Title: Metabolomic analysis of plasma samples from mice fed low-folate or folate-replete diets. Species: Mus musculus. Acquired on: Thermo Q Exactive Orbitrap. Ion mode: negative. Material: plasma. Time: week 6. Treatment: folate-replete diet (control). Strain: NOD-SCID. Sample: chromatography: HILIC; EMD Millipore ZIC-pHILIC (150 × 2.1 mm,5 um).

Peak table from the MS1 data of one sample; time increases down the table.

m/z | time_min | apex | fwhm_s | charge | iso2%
213.784 | 8.47 | 3.6e5 | 7 | - | -
248.946 | 8.47 | 3.1e5 | 12 | - | -
215.782 | 8.47 | 3.0e5 | 6 | - | -
322.084 | 8.47 | 2.4e5 | 16 | - | -
211.787 | 8.47 | 2.4e5 | 6 | - | -
260.731 | 8.47 | 1.6e5 | 8 | - | -
258.733 | 8.47 | 1.5e5 | 8 | - | -
142.918 | 8.47 | 1.3e5 | 12 | - | -
888.022 | 8.47 | 1.2e5 | 12 | - | -
259.732 | 8.47 | 1.2e5 | 6 | - | -
257.734 | 8.47 | 1.1e5 | 5 | - | -
255.822 | 8.47 | 9.0e4 | 5 | - | -
217.780 | 8.47 | 8.1e4 | 6 | - | -
293.049 | 8.47 | 7.1e4 | 5 | - | -
260.998 | 8.47 | 6.5e4 | 13 | - | -
346.081 | 8.47 | 6.1e4 | 12 | - | -
255.736 | 8.47 | 4.9e4 | 5 | - | -
350.657 | 8.47 | 4.7e4 | 9 | - | -
304.681 | 8.47 | 4.7e4 | 6 | - | -
351.003 | 8.47 | 4.6e4 | 8 | - | -
739.933 | 8.47 | 4.2e4 | 23 | - | -
264.727 | 8.47 | 3.8e4 | 5 | - | -
214.784 | 8.49 | 3.9e5 | 9 | - | -
216.781 | 8.49 | 3.4e5 | 11 | - | -
344.147 | 8.49 | 3.1e5 | 9 | - | -
214.996 | 8.49 | 2.1e5 | 7 | - | -
218.779 | 8.49 | 1.7e5 | 9 | - | -
173.829 | 8.49 | 1.7e5 | 12 | - | -
807.292 | 8.49 | 1.2e5 | 9 | - | -
140.920 | 8.49 | 1.0e5 | 11 | - | -
224.980 | 8.49 | 9.0e4 | 7 | - | -
262.729 | 8.49 | 8.5e4 | 8 | - | -
216.993 | 8.49 | 8.1e4 | 5 | - | -
246.099 | 8.49 | 7.2e4 | 11 | - | -
256.736 | 8.49 | 6.1e4 | 6 | - | -
349.005 | 8.49 | 6.1e4 | 8 | - | -
220.777 | 8.49 | 5.8e4 | 7 | - | -
84.009 | 8.49 | 3.8e4 | 54 | - | -
199.805 | 8.51 | 2.2e5 | 12 | - | -
212.786 | 8.51 | 2.1e5 | 9 | - | -
192.989 | 8.51 | 1.3e5 | 7 | - | -
315.985 | 8.51 | 9.9e4 | 12 | - | -
135.036 | 8.51 | 8.0e4 | 8 | - | -
292.087 | 8.51 | 8.0e4 | 8 | - | -
987.024 | 8.51 | 7.6e4 | 12 | - | -
135.026 | 8.51 | 6.6e4 | 11 | - | -
426.088 | 8.51 | 6.6e4 | 7 | - | -
199.000 | 8.51 | 6.0e4 | 111 | - | -
428.087 | 8.51 | 5.5e4 | 7 | - | -
288.993 | 8.51 | 5.3e4 | 11 | - | -
339.003 | 8.51 | 5.0e4 | 5 | - | -
987.136 | 8.51 | 4.7e4 | 16 | - | -
337.005 | 8.51 | 4.0e4 | 6 | - | -
228.088 | 8.53 | 4.1e5 | 8 | 1 | -
195.811 | 8.53 | 2.8e5 | 11 | - | -
332.860 | 8.53 | 2.6e5 | 9 | 1 | -
330.862 | 8.53 | 2.5e5 | 8 | - | -
114.031 | 8.53 | 2.0e5 | 16 | - | -
236.963 | 8.53 | 1.5e5 | 11 | - | -
238.961 | 8.53 | 1.3e5 | 11 | - | -
273.110 | 8.53 | 9.2e4 | 9 | - | -
219.046 | 8.53 | 8.4e4 | 13 | - | -
888.222 | 8.53 | 8.2e4 | 15 | - | -
216.954 | 8.53 | 7.0e4 | 7 | - | -
214.957 | 8.53 | 6.5e4 | 8 | - | -
194.997 | 8.53 | 5.6e4 | 9 | - | -
195.011 | 8.53 | 5.0e4 | 6 | - | -
260.759 | 8.53 | 4.6e4 | 8 | - | -
99.009 | 8.55 | 3.8e5 | 11 | - | -
346.163 | 8.55 | 3.1e5 | 27 | 1 | -
239.115 | 8.55 | 2.7e5 | 13 | 1 | -
138.860 | 8.55 | 2.2e5 | 29 | - | -
208.986 | 8.55 | 2.0e5 | 12 | - | -
193.014 | 8.55 | 1.2e5 | 12 | - | -
112.988 | 8.55 | 9.8e4 | 8 | - | -
152.872 | 8.55 | 9.1e4 | 11 | - | -
292.005 | 8.55 | 7.4e4 | 13 | - | -
145.015 | 8.55 | 7.1e4 | 14 | - | -
253.884 | 8.55 | 6.9e4 | 8 | - | -
290.007 | 8.55 | 6.8e4 | 12 | - | -
210.983 | 8.55 | 6.8e4 | 12 | - | -
305.055 | 8.55 | 6.8e4 | 9 | - | -
228.010 | 8.55 | 6.7e4 | 8 | - | -
184.823 | 8.55 | 6.1e4 | 7 | - | -
255.882 | 8.55 | 5.9e4 | 8 | - | -
417.180 | 8.55 | 5.9e4 | 14 | - | -
290.991 | 8.55 | 5.8e4 | 9 | - | -
256.879 | 8.55 | 5.0e4 | 5 | - | -
648.146 | 8.55 | 5.0e4 | 10 | - | -
264.758 | 8.55 | 4.4e4 | 11 | - | -
138.876 | 8.57 | 2.9e5 | 10 | - | -
232.083 | 8.57 | 2.8e5 | 8 | - | -
111.009 | 8.57 | 2.3e5 | 14 | - | -
177.041 | 8.57 | 1.8e5 | 20 | - | -
268.902 | 8.57 | 1.4e5 | 10 | - | -
226.013 | 8.57 | 1.3e5 | 12 | - | -
182.825 | 8.57 | 1.2e5 | 8 | - | -
420.647 | 8.57 | 1.1e5 | 15 | - | -
152.884 | 8.57 | 1.0e5 | 22 | - | -
376.867 | 8.57 | 7.9e4 | 5 | - | -
180.827 | 8.57 | 6.6e4 | 12 | - | -
991.245 | 8.57 | 6.6e4 | 7 | - | -
338.958 | 8.57 | 6.2e4 | 9 | - | -
374.869 | 8.57 | 6.2e4 | 7 | - | -
247.041 | 8.57 | 5.9e4 | 8 | - | -
270.899 | 8.57 | 5.5e4 | 10 | - | -
229.120 | 8.57 | 5.4e4 | 7 | - | -
336.960 | 8.57 | 5.3e4 | 12 | - | -
297.074 | 8.57 | 4.7e4 | 6 | - | -
201.803 | 8.57 | 4.3e4 | 9 | - | -
293.055 | 8.57 | 3.7e4 | 5 | - | -
204.031 | 8.57 | 3.6e4 | 8 | - | -
260.918 | 8.57 | 3.6e4 | 7 | - | -
330.920 | 8.59 | 3.7e5 | 8 | 1 | 47
258.921 | 8.59 | 3.3e5 | 9 | - | -
136.878 | 8.59 | 2.8e5 | 11 | - | -
217.049 | 8.59 | 2.7e5 | 12 | - | -
174.829 | 8.59 | 2.5e5 | 11 | - | -
301.105 | 8.59 | 2.1e5 | 10 | - | -
276.932 | 8.59 | 1.7e5 | 9 | - | -
262.094 | 8.59 | 1.6e5 | 8 | - | -
336.899 | 8.59 | 1.5e5 | 9 | - | -
257.925 | 8.59 | 1.2e5 | 8 | - | -
311.912 | 8.59 | 1.1e5 | 8 | - | -
140.873 | 8.59 | 1.0e5 | 12 | - | -
329.923 | 8.59 | 1.0e5 | 7 | - | -
285.046 | 8.59 | 7.7e4 | 9 | - | -
172.073 | 8.59 | 6.8e4 | 13 | - | -
256.048 | 8.59 | 6.2e4 | 10 | - | -
259.921 | 8.59 | 5.2e4 | 12 | - | -
275.936 | 8.59 | 4.7e4 | 10 | - | -
154.881 | 8.59 | 4.1e4 | 8 | - | -
190.036 | 8.59 | 4.1e4 | 15 | - | -
134.047 | 8.59 | 4.0e4 | 6 | - | -
280.096 | 8.61 | 8.4e4 | 9 | - | -
278.015 | 8.61 | 7.4e4 | 7 | - | -
212.929 | 8.61 | 5.2e4 | 8 | - | -
335.903 | 8.61 | 4.5e4 | 6 | - | -
154.869 | 8.61 | 4.2e4 | 11 | - | -
288.909 | 8.63 | 4.0e5 | 10 | - | -
209.935 | 8.63 | 2.3e5 | 9 | 1 | 42
198.955 | 8.63 | 2.1e5 | 13 | - | -
287.912 | 8.63 | 1.6e5 | 12 | - | -
986.803 | 8.63 | 1.5e5 | 8 | - | -
986.692 | 8.63 | 1.3e5 | 12 | - | -
238.022 | 8.63 | 1.1e5 | 9 | - | -
268.801 | 8.63 | 8.2e4 | 16 | - | -
310.903 | 8.63 | 7.2e4 | 13 | - | -
363.972 | 8.63 | 6.4e4 | 17 | - | -
120.013 | 8.63 | 5.6e4 | 6 | - | -
842.307 | 8.65 | 3.0e5 | 12 | 1 | 13
362.957 | 8.65 | 1.8e5 | 7 | 1 | 109
217.039 | 8.65 | 1.6e5 | 12 | - | -
233.925 | 8.65 | 1.5e5 | 13 | - | -
396.984 | 8.65 | 1.2e5 | 7 | - | -
234.922 | 8.65 | 1.0e5 | 8 | - | -
275.054 | 8.65 | 1.0e5 | 16 | - | -
214.946 | 8.65 | 9.5e4 | 7 | - | -
449.030 | 8.65 | 6.8e4 | 9 | - | -
269.014 | 8.65 | 6.4e4 | 7 | - | -
795.556 | 8.65 | 6.2e4 | 10 | - | -
361.961 | 8.65 | 6.0e4 | 6 | - | -
323.001 | 8.65 | 5.5e4 | 7 | - | -
470.083 | 8.67 | 4.0e5 | 12 | - | -
506.060 | 8.67 | 3.1e5 | 12 | - | -
438.985 | 8.67 | 2.6e5 | 7 | - | -
549.057 | 8.67 | 1.8e5 | 9 | - | -
284.030 | 8.67 | 1.6e5 | 10 | - | -
353.090 | 8.67 | 1.2e5 | 6 | - | -
150.887 | 8.67 | 1.2e5 | 21 | - | -
464.982 | 8.67 | 8.3e4 | 5 | - | -
364.890 | 8.67 | 7.6e4 | 12 | - | -
548.060 | 8.67 | 7.6e4 | 12 | - | -
469.087 | 8.67 | 7.5e4 | 5 | - | -
292.892 | 8.67 | 7.5e4 | 13 | - | -
266.804 | 8.67 | 6.6e4 | 13 | - | -
134.884 | 8.67 | 6.5e4 | 9 | - | -
437.989 | 8.67 | 6.1e4 | 7 | - | -
289.909 | 8.67 | 5.0e4 | 10 | - | -
216.810 | 8.67 | 4.3e4 | 8 | - | -
162.843 | 8.67 | 4.0e4 | 7 | - | -
71.014 | 8.69 | 2.7e5 | 9 | - | -
118.981 | 8.69 | 1.1e5 | 10 | - | -
320.093 | 8.69 | 9.8e4 | 9 | - | -
108.902 | 8.69 | 9.2e4 | 17 | - | -
810.379 | 8.69 | 7.9e4 | 9 | - | -
141.092 | 8.69 | 4.3e4 | 15 | - | -
303.120 | 8.71 | 1.7e5 | 14 | - | -
265.020 | 8.71 | 1.5e5 | 14 | - | -
189.089 | 8.71 | 1.5e5 | 8 | - | -
406.903 | 8.71 | 1.0e5 | 10 | - | -
306.014 | 8.71 | 8.1e4 | 19 | - | -
214.050 | 8.71 | 5.8e4 | 6 | - | -
816.536 | 8.71 | 5.1e4 | 13 | - | -
250.094 | 8.73 | 2.7e5 | 10 | - | -
146.867 | 8.73 | 2.0e5 | 14 | - | -
792.536 | 8.73 | 2.0e5 | 19 | 1 | -
160.062 | 8.73 | 1.2e5 | 12 | - | -
155.072 | 8.73 | 5.3e4 | 36 | - | -
223.009 | 8.73 | 5.1e4 | 8 | - | -
144.870 | 8.75 | 1.9e5 | 15 | - | -
384.972 | 8.75 | 1.3e5 | 9 | - | -
342.131 | 8.75 | 1.1e5 | 16 | - | -
986.579 | 8.75 | 1.0e5 | 8 | - | -
796.549 | 8.75 | 7.8e4 | 17 | - | -
168.990 | 8.75 | 5.1e4 | 15 | - | -
88.004 | 8.77 | 1.9e5 | 14 | - | -
253.218 | 8.77 | 7.5e4 | 28 | - | -
193.035 | 8.77 | 7.2e4 | 7 | - | -
395.097 | 8.77 | 6.9e4 | 8 | - | -
127.040 | 8.77 | 5.4e4 | 17 | - | -
403.083 | 8.78 | 4.0e5 | 12 | 1 | 49
308.099 | 8.78 | 4.0e5 | 12 | - | -
217.022 | 8.78 | 3.7e5 | 14 | - | -
105.019 | 8.78 | 2.2e5 | 12 | - | -
96.922 | 8.78 | 2.0e5 | 15 | - | -
137.025 | 8.78 | 2.0e5 | 10 | - | -
290.089 | 8.78 | 1.7e5 | 10 | - | -
216.944 | 8.78 | 1.4e5 | 9 | - | -
794.551 | 8.78 | 1.2e5 | 17 | - | -
235.041 | 8.78 | 1.1e5 | 22 | - | -
822.568 | 8.78 | 1.1e5 | 9 | - | -
304.017 | 8.78 | 8.6e4 | 22 | - | -
134.895 | 8.80 | 3.6e5 | 28 | - | -
117.019 | 8.80 | 3.5e5 | 13 | - | -
116.035 | 8.80 | 1.9e5 | 13 | - | -
157.051 | 8.80 | 1.6e5 | 14 | - | -
217.115 | 8.80 | 1.4e5 | 14 | - | -
483.023 | 8.80 | 1.4e5 | 8 | - | -
402.086 | 8.80 | 1.1e5 | 12 | - | -
211.974 | 8.80 | 1.1e5 | 6 | - | -
136.892 | 8.80 | 1.0e5 | 26 | - | -
187.098 | 8.80 | 9.1e4 | 21 | - | -
110.899 | 8.80 | 8.8e4 | 20 | - | -
173.082 | 8.80 | 7.9e4 | 16 | - | -
218.028 | 8.80 | 7.5e4 | 9 | - | -
175.025 | 8.80 | 7.5e4 | 12 | - | -
106.041 | 8.80 | 6.3e4 | 10 | - | -
80.965 | 8.82 | 3.0e5 | 407 | - | -
160.842 | 8.82 | 2.7e5 | 12 | - | -
162.839 | 8.82 | 1.9e5 | 30 | - | -
213.972 | 8.82 | 1.2e5 | 5 | - | -
176.826 | 8.82 | 1.2e5 | 8 | - | -
424.068 | 8.82 | 1.2e5 | 27 | - | -
159.067 | 8.82 | 1.1e5 | 25 | - | -
216.947 | 8.82 | 1.1e5 | 24 | - | -
112.999 | 8.82 | 8.4e4 | 14 | - | -
378.073 | 8.82 | 8.3e4 | 12 | - | -
110.025 | 8.82 | 8.0e4 | 25 | - | -
83.025 | 8.82 | 5.3e4 | 17 | - | -
258.983 | 8.84 | 3.2e5 | 7 | - | -
260.981 | 8.84 | 3.0e5 | 9 | - | -
142.051 | 8.84 | 1.6e5 | 14 | - | -
217.014 | 8.84 | 1.1e5 | 8 | - | -
215.067 | 8.84 | 9.6e4 | 18 | - | -
164.836 | 8.84 | 7.9e4 | 13 | - | -
276.997 | 8.84 | 7.9e4 | 16 | - | -
102.020 | 8.84 | 7.0e4 | 21 | - | -
557.161 | 8.84 | 7.0e4 | 8 | - | -
303.234 | 8.86 | 1.1e5 | 32 | - | -
82.954 | 8.86 | 5.9e4 | 14 | - | -
195.811 | 8.88 | 3.0e5 | 12 | - | -
199.805 | 8.88 | 2.7e5 | 9 | - | -
306.101 | 8.88 | 2.6e5 | 12 | - | -
227.202 | 8.88 | 9.4e4 | 83 | - | -
248.973 | 8.88 | 6.4e4 | 13 | - | -
138.020 | 8.90 | 1.2e5 | 710 | - | -
144.067 | 8.90 | 6.1e4 | 16 | - | -
298.115 | 8.92 | 3.1e5 | 13 | - | -
212.021 | 8.92 | 2.8e5 | 14 | - | -
74.025 | 8.92 | 1.4e5 | 12 | - | -
215.013 | 8.92 | 1.0e5 | 9 | - | -
343.138 | 8.92 | 9.7e4 | 24 | - | -
154.056 | 8.92 | 9.5e4 | 7 | - | -
397.080 | 8.92 | 8.9e4 | 17 | - | -
261.150 | 8.92 | 6.2e4 | 9 | - | -
78.959 | 8.92 | 4.6e4 | 9 | - | -
137.036 | 8.94 | 1.7e5 | 20 | - | -
226.049 | 8.94 | 1.4e5 | 10 | - | -
162.077 | 8.94 | 1.2e5 | 14 | - | -
436.160 | 8.94 | 1.1e5 | 10 | - | -
842.560 | 8.94 | 8.4e4 | 32 | 1 | -
135.045 | 8.94 | 7.0e4 | 60 | - | -
350.032 | 8.94 | 6.9e4 | 8 | - | -
346.128 | 8.94 | 5.9e4 | 7 | - | -
352.028 | 8.94 | 5.7e4 | 7 | - | -
85.010 | 8.94 | 5.2e4 | 24 | - | -
178.816 | 8.94 | 5.1e4 | 9 | - | -
84.009 | 8.94 | 4.8e4 | 7 | - | -
162.070 | 8.96 | 3.3e5 | 13 | - | -
177.041 | 8.96 | 3.3e5 | 13 | - | -
328.117 | 8.96 | 3.1e5 | 10 | - | -
188.021 | 8.96 | 3.0e5 | 10 | - | -
294.070 | 8.96 | 2.9e5 | 13 | - | -
385.117 | 8.96 | 2.2e5 | 28 | - | -
155.060 | 8.96 | 1.8e5 | 13 | - | -
112.052 | 8.96 | 1.1e5 | 12 | - | -
221.032 | 8.96 | 1.1e5 | 14 | - | -
223.029 | 8.96 | 1.0e5 | 20 | - | -
190.018 | 8.96 | 1.0e5 | 10 | - | -
284.268 | 8.96 | 8.2e4 | 28 | - | -
986.577 | 8.96 | 6.6e4 | 7 | - | -
118.080 | 8.96 | 6.6e4 | 8 | - | -
185.155 | 8.96 | 6.5e4 | 25 | - | -
303.125 | 8.96 | 5.9e4 | 7 | - | -
125.900 | 8.98 | 3.6e5 | 10 | - | -
387.166 | 8.98 | 3.0e5 | 8 | - | -
367.082 | 8.98 | 2.2e5 | 15 | - | -
334.126 | 8.98 | 1.9e5 | 20 | - | -
72.993 | 8.98 | 1.4e5 | 12 | - | -
367.087 | 8.98 | 1.4e5 | 12 | - | -
110.072 | 8.98 | 1.1e5 | 14 | - | -
143.072 | 8.98 | 1.0e5 | 231 | - | -
168.051 | 8.98 | 9.3e4 | 115 | - | -
136.052 | 8.98 | 8.3e4 | 15 | - | -
134.048 | 8.98 | 7.6e4 | 14 | - | -
288.121 | 8.98 | 6.3e4 | 9 | - | -
145.015 | 8.98 | 4.9e4 | 14 | - | -
83.014 | 9.00 | 1.9e5 | 14 | - | -
283.114 | 9.00 | 1.9e5 | 7 | - | -
563.165 | 9.00 | 1.6e5 | 9 | - | -
399.096 | 9.00 | 1.1e5 | 7 | - | -
341.151 | 9.00 | 9.7e4 | 12 | - | -
411.166 | 9.00 | 9.4e4 | 7 | - | -
127.020 | 9.00 | 7.3e4 | 6 | - | -
367.069 | 9.00 | 7.2e4 | 12 | - | -
417.071 | 9.00 | 6.9e4 | 7 | - | -
146.025 | 9.00 | 6.2e4 | 10 | - | -
888.222 | 9.00 | 6.2e4 | 14 | - | -
378.087 | 9.00 | 4.7e4 | 13 | - | -
75.009 | 9.01 | 2.4e5 | 36 | - | -
149.046 | 9.01 | 2.0e5 | 12 | - | -
316.117 | 9.01 | 1.5e5 | 12 | - | -
571.151 | 9.01 | 1.2e5 | 8 | - | -
250.145 | 9.01 | 1.1e5 | 21 | - | -
342.112 | 9.01 | 5.9e4 | 14 | - | -
329.124 | 9.01 | 4.8e4 | 13 | - | -
268.104 | 9.03 | 1.1e5 | 8 | - | -
299.025 | 9.03 | 1.1e5 | 10 | - | -
212.066 | 9.03 | 1.0e5 | 9 | - | -
224.066 | 9.03 | 1.0e5 | 17 | - | -
152.044 | 9.03 | 8.6e4 | 9 | - | -
123.057 | 9.03 | 7.4e4 | 80 | - | -
214.811 | 9.03 | 4.5e4 | 15 | - | -
116.072 | 9.05 | 3.4e5 | 31 | - | -
139.007 | 9.05 | 2.2e5 | 21 | - | -
103.999 | 9.05 | 8.4e4 | 90 | - | -
123.009 | 9.05 | 6.4e4 | 39 | - | -
553.163 | 9.05 | 6.3e4 | 7 | - | -
92.048 | 9.07 | 3.5e5 | 10 | - | -
140.072 | 9.07 | 1.1e5 | 15 | - | -
218.041 | 9.07 | 8.0e4 | 28 | - | -
222.805 | 9.07 | 6.1e4 | 9 | - | -
282.252 | 9.07 | 6.0e4 | 33 | - | -
214.949 | 9.09 | 2.4e5 | 20 | - | -
463.094 | 9.09 | 1.5e5 | 16 | - | -
218.811 | 9.09 | 1.1e5 | 18 | - | -
215.056 | 9.09 | 8.9e4 | 6 | - | -
81.035 | 9.09 | 6.4e4 | 13 | - | -
533.153 | 9.09 | 5.9e4 | 6 | - | -
100.041 | 9.09 | 4.7e4 | 12 | - | -
83.014 | 9.11 | 2.9e5 | 6 | - | -
310.115 | 9.11 | 1.6e5 | 10 | - | -
427.073 | 9.11 | 1.2e5 | 28 | - | -
269.088 | 9.11 | 1.1e5 | 24 | - | -
169.087 | 9.11 | 7.4e4 | 18 | - | -
127.021 | 9.11 | 7.3e4 | 14 | - | -
137.105 | 9.11 | 7.1e4 | 20 | - | -
125.018 | 9.11 | 4.0e4 | 10 | - | -
174.829 | 9.13 | 3.1e5 | 10 | - | -
72.993 | 9.13 | 1.8e5 | 16 | - | -
139.985 | 9.13 | 1.1e5 | 18 | - | -
116.973 | 9.13 | 8.7e4 | 9 | - | -
294.010 | 9.13 | 8.5e4 | 13 | - | -
339.898 | 9.13 | 8.2e4 | 13 | - | -
569.152 | 9.13 | 7.2e4 | 9 | - | -
141.020 | 9.13 | 6.0e4 | 22 | - | -
169.124 | 9.13 | 4.2e4 | 9 | - | -
125.025 | 9.15 | 3.3e5 | 17 | - | -
216.810 | 9.15 | 1.4e5 | 22 | - | -
169.834 | 9.15 | 1.3e5 | 8 | - | -
176.826 | 9.15 | 1.3e5 | 13 | - | -
303.922 | 9.15 | 1.1e5 | 12 | - | -
220.808 | 9.15 | 1.0e5 | 15 | - | -
320.008 | 9.15 | 8.6e4 | 9 | - | -
215.010 | 9.15 | 8.3e4 | 13 | - | -
276.997 | 9.15 | 6.4e4 | 13 | - | -
187.042 | 9.15 | 5.2e4 | 16 | - | -
136.041 | 9.15 | 4.9e4 | 12 | - | -
149.046 | 9.17 | 3.9e5 | 13 | - | -
83.014 | 9.17 | 3.8e5 | 8 | - | -
141.017 | 9.17 | 2.2e5 | 12 | - | -
233.044 | 9.17 | 2.2e5 | 14 | - | -
153.017 | 9.17 | 2.2e5 | 12 | - | -
215.114 | 9.17 | 2.1e5 | 14 | - | -
176.044 | 9.17 | 2.1e5 | 17 | - | -
275.000 | 9.17 | 1.7e5 | 38 | - | -
239.023 | 9.17 | 1.5e5 | 20 | - | -
148.991 | 9.17 | 1.5e5 | 13 | - | -
167.837 | 9.17 | 1.3e5 | 6 | - | -
